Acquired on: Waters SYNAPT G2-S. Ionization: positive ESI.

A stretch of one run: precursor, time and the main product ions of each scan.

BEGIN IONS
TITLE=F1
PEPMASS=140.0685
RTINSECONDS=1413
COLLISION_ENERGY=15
109.077 100
END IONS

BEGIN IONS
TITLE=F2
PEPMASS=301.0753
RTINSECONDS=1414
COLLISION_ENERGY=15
113.869 34
145.103 31
153.915 22
157.905 21
164.873 31
202.786 66
209.879 100
212.876 28
219.080 25
227.827 29
END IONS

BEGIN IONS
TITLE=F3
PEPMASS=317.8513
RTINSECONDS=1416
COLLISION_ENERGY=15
185.176 28
192.203 47
193.103 33
194.826 32
207.122 100
233.829 33
264.802 32
287.852 26
299.098 27
315.163 33
END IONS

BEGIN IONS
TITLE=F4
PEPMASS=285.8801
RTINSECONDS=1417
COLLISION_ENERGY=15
126.898 14
195.068 16
209.873 100
209.880 19
211.868 14
211.880 14
212.871 11
212.884 10
227.886 62
250.899 11
END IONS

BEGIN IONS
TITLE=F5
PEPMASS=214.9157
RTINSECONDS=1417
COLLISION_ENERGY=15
112.921 100
139.249 83
158.928 73
END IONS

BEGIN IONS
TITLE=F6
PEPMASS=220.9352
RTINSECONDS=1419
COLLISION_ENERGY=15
124.830 27
139.010 37
150.913 28
183.980 42
187.830 34
192.096 37
192.887 37
193.120 100
195.038 37
218.834 82
END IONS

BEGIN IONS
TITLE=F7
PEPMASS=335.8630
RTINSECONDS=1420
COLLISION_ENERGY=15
162.887 50
181.098 33
189.833 51
189.871 100
206.874 33
206.898 66
217.854 46
257.859 52
284.807 38
304.013 32
END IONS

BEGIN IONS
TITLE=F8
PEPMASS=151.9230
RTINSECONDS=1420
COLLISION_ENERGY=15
110.027 60
133.972 40
134.055 85
136.034 100
END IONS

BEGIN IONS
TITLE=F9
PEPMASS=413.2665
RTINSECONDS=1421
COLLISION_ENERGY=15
184.942 62
203.936 66
240.864 65
265.808 66
311.834 65
312.775 100
312.803 85
324.828 57
336.820 62
410.001 58
END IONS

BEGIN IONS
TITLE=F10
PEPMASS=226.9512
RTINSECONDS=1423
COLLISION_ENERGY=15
108.062 29
132.904 100
133.912 35
134.907 17
148.911 49
149.908 85
150.918 54
156.977 27
167.917 42
192.981 19
END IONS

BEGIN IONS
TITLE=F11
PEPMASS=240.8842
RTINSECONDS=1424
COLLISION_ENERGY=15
132.905 63
133.914 60
134.920 46
136.902 55
150.912 100
150.917 52
156.865 48
172.863 57
182.933 53
200.857 62
END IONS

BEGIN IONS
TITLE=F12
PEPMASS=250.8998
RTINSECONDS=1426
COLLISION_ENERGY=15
128.949 59
134.918 48
150.912 50
150.919 51
167.916 49
171.910 49
178.908 46
196.069 51
204.114 39
225.153 100
END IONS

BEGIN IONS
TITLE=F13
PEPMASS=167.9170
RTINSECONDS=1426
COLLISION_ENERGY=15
114.060 100
END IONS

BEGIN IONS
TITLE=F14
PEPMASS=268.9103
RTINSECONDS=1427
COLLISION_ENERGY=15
120.883 44
122.949 38
169.864 45
170.911 100
188.860 44
192.877 36
207.881 49
208.873 53
210.876 37
210.885 78
END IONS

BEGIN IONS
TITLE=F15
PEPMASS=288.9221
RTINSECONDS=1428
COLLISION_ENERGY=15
110.029 58
132.054 44
132.904 55
150.918 46
184.884 40
186.882 38
209.874 100
212.868 54
229.872 71
230.882 50
END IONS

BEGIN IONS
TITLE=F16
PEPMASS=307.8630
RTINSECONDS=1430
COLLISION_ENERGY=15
153.867 8
207.877 7
209.870 100
209.877 41
210.871 24
210.878 20
227.883 75
250.901 25
271.886 8
297.755 13
END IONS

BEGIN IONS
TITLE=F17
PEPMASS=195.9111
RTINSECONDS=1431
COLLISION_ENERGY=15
107.863 79
118.921 58
120.954 97
130.898 53
132.904 61
133.909 100
138.965 53
139.952 68
140.950 53
156.896 92
END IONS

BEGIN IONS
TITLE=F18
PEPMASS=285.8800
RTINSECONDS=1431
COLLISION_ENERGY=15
148.921 14
196.883 9
205.842 8
209.873 100
210.877 10
227.881 11
227.886 28
247.887 8
258.895 8
269.150 10
END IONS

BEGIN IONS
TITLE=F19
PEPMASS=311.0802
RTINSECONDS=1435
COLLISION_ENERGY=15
171.860 30
192.983 47
209.868 64
209.876 100
210.870 42
226.882 29
227.884 47
228.891 35
250.899 45
305.998 25
END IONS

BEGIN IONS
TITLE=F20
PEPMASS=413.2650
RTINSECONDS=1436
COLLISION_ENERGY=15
228.854 76
261.806 47
264.798 40
265.803 100
276.750 45
280.832 52
284.813 61
300.675 41
312.057 48
413.261 57
END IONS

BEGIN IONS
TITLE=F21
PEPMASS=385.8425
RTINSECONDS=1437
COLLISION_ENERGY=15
152.905 100
212.864 61
249.901 53
265.293 80
274.863 54
275.302 64
279.818 64
298.799 64
316.796 69
324.801 86
END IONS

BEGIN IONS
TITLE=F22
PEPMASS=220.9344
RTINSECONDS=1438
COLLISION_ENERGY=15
132.905 100
133.013 31
133.910 38
134.944 27
138.964 31
141.925 22
150.046 24
153.918 21
163.038 58
191.194 29
END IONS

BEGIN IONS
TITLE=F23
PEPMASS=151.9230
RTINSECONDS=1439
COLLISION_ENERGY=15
114.947 79
147.033 100
END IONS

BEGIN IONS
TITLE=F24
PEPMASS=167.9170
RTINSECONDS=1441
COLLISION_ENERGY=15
132.907 49
143.062 100
END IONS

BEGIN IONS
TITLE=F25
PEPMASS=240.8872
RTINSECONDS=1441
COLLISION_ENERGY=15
132.902 55
133.915 52
136.905 50
138.906 100
170.959 48
173.161 43
181.087 43
185.936 52
187.936 80
211.892 48
END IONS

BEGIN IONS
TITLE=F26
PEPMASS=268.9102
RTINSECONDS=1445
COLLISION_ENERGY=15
138.022 36
144.930 41
192.873 39
199.126 33
206.899 47
210.882 100
215.088 56
222.857 67
233.854 39
235.862 65
END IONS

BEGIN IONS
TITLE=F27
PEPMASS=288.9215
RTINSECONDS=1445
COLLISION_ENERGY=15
113.035 56
133.904 54
172.860 52
176.908 39
207.759 41
210.879 100
211.891 42
230.880 96
231.844 59
242.850 49
END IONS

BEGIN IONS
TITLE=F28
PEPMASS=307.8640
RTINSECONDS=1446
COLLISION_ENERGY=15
207.878 18
209.873 100
210.878 7
227.879 9
227.886 15
237.856 9
245.892 8
250.898 27
250.904 8
268.910 6
END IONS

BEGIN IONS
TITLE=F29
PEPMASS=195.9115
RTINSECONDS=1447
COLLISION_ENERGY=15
104.084 100
117.141 33
120.956 58
123.075 88
124.864 31
136.892 30
138.008 36
140.962 64
168.908 57
170.836 49
END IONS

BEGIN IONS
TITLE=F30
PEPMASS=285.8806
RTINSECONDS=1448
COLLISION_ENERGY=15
192.871 27
209.870 80
209.877 100
209.882 23
210.875 28
210.883 44
211.870 25
212.869 30
227.882 35
227.889 24
END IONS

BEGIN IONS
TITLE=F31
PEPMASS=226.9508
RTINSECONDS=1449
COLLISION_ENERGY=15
130.907 20
132.903 21
132.907 73
149.907 100
150.909 21
150.915 76
151.178 44
157.088 22
168.922 21
194.957 27
END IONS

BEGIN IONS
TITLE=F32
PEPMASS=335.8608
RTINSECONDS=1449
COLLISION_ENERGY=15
127.887 58
138.913 95
171.861 84
206.900 66
233.856 100
234.839 87
249.215 55
252.885 72
273.702 59
291.858 63
END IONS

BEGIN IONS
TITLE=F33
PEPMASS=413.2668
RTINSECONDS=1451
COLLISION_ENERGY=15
136.851 59
194.996 58
196.893 100
204.834 61
210.879 64
265.809 59
290.852 62
326.758 85
333.295 77
413.272 78
END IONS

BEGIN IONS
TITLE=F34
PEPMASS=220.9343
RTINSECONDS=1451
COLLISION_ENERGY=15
111.890 95
114.083 75
128.909 53
130.065 68
130.907 57
132.905 100
133.914 96
142.928 55
168.925 96
206.088 55
END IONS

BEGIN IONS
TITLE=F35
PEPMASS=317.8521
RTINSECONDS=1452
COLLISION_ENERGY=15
172.861 71
175.855 47
186.878 46
209.836 46
229.873 57
253.825 49
253.831 58
262.859 69
278.204 100
286.794 69
END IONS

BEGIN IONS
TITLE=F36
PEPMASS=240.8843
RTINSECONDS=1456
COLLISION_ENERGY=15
117.069 100
132.904 66
135.909 36
156.093 51
166.911 88
181.054 66
186.938 46
190.935 100
198.932 53
201.851 49
END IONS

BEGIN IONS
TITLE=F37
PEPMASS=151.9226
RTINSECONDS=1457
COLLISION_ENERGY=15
108.788 100
END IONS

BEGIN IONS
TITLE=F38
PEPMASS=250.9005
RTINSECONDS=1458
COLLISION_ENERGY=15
109.929 32
121.936 39
132.903 100
136.902 27
142.907 27
150.915 67
151.927 29
167.915 45
172.884 44
178.911 39
END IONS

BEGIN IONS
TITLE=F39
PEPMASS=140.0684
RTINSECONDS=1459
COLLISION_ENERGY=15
110.002 61
125.287 100
130.409 55
END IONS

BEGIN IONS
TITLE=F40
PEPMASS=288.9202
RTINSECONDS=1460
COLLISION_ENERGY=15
116.936 100
126.878 63
127.865 52
131.088 55
144.870 55
169.061 63
172.865 89
209.879 48
210.866 51
212.870 56
END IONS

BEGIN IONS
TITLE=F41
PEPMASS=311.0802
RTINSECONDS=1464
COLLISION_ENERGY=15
140.960 21
149.814 21
175.019 18
209.874 100
210.874 20
211.868 19
227.885 37
229.883 16
233.837 15
252.897 17
END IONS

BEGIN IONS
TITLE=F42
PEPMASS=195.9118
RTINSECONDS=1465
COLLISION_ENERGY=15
104.947 100
118.919 74
120.956 72
122.949 41
138.963 51
139.074 49
149.903 72
151.921 56
156.971 44
169.078 95
END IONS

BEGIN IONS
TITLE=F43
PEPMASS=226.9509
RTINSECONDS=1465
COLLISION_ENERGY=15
128.911 56
132.904 63
149.904 75
150.915 41
156.893 62
167.915 100
168.932 41
190.933 57
194.908 49
201.098 40
END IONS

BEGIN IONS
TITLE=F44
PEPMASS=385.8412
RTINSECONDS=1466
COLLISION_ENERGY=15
183.817 61
206.823 98
230.158 75
271.845 81
277.834 68
279.841 88
315.796 100
325.792 67
345.995 75
346.427 60
END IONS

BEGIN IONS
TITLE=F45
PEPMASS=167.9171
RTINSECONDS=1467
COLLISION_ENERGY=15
104.962 20
105.983 48
111.893 22
122.961 52
125.126 41
132.902 100
152.875 30
END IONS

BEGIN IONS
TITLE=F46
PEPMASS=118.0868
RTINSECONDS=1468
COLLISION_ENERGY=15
118.297 100
118.413 50
END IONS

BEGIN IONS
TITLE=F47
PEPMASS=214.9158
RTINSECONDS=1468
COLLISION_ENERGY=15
112.898 34
116.915 28
124.915 24
132.904 41
135.904 28
140.918 45
144.869 22
153.935 19
173.929 31
176.854 100
END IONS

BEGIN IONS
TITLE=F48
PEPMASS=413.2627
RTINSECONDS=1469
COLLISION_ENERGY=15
226.043 56
248.826 85
260.791 82
269.808 56
289.753 62
294.800 53
309.265 79
376.305 57
394.752 63
413.263 100
END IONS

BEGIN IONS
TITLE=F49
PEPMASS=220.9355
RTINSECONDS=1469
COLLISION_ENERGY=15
114.883 41
115.050 34
132.903 100
133.912 36
133.919 23
133.977 28
150.915 46
153.912 37
178.079 57
178.910 25
END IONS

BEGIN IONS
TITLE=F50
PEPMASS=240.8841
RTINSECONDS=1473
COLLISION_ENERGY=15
144.049 55
148.913 80
162.093 59
166.918 49
167.138 100
196.918 46
200.965 49
206.923 52
221.931 49
224.072 48
END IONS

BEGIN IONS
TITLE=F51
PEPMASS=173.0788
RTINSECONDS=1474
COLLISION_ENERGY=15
106.956 53
116.931 56
138.954 100
144.081 50
156.962 91
158.062 59
170.094 59
173.077 84
END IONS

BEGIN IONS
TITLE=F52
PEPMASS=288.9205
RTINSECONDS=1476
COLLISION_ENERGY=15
144.866 50
203.074 35
206.831 35
212.863 36
212.870 100
229.875 39
232.902 38
236.878 37
252.777 68
253.825 55
END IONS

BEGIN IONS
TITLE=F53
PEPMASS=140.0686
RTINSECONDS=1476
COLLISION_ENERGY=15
101.936 97
108.652 100
END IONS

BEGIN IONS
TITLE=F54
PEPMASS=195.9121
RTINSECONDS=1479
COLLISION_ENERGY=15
113.019 64
118.922 53
120.950 100
132.904 49
156.976 42
170.867 38
172.914 36
173.920 36
175.939 62
178.905 30
END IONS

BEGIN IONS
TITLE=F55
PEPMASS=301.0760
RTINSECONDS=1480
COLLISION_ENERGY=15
116.931 98
144.873 89
168.083 84
176.896 73
203.823 78
204.836 76
210.989 69
213.884 100
214.871 84
259.848 71
END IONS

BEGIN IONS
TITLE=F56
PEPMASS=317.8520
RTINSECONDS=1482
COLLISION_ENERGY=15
116.932 100
132.907 51
139.955 27
158.895 40
189.038 48
205.158 31
233.850 27
280.910 36
282.885 37
299.801 48
END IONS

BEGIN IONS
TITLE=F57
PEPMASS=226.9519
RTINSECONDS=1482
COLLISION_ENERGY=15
120.953 25
132.906 100
148.921 19
149.908 23
150.912 29
150.917 36
152.911 19
152.925 24
155.083 21
167.916 45
END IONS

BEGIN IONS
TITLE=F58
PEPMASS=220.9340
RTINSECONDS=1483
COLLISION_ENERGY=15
117.050 24
132.907 29
133.913 100
143.908 49
156.908 21
162.836 30
179.936 23
204.081 28
204.122 25
207.036 23
END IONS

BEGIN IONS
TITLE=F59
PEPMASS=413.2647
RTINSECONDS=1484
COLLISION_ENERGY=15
140.957 39
249.832 38
264.797 37
283.856 36
294.796 40
302.846 39
304.864 36
354.766 73
365.856 84
413.262 100
END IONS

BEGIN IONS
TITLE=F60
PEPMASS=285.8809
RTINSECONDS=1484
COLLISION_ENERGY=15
122.945 6
192.871 14
193.896 10
203.932 6
209.875 100
227.883 25
228.887 14
229.849 7
229.870 6
250.897 21
END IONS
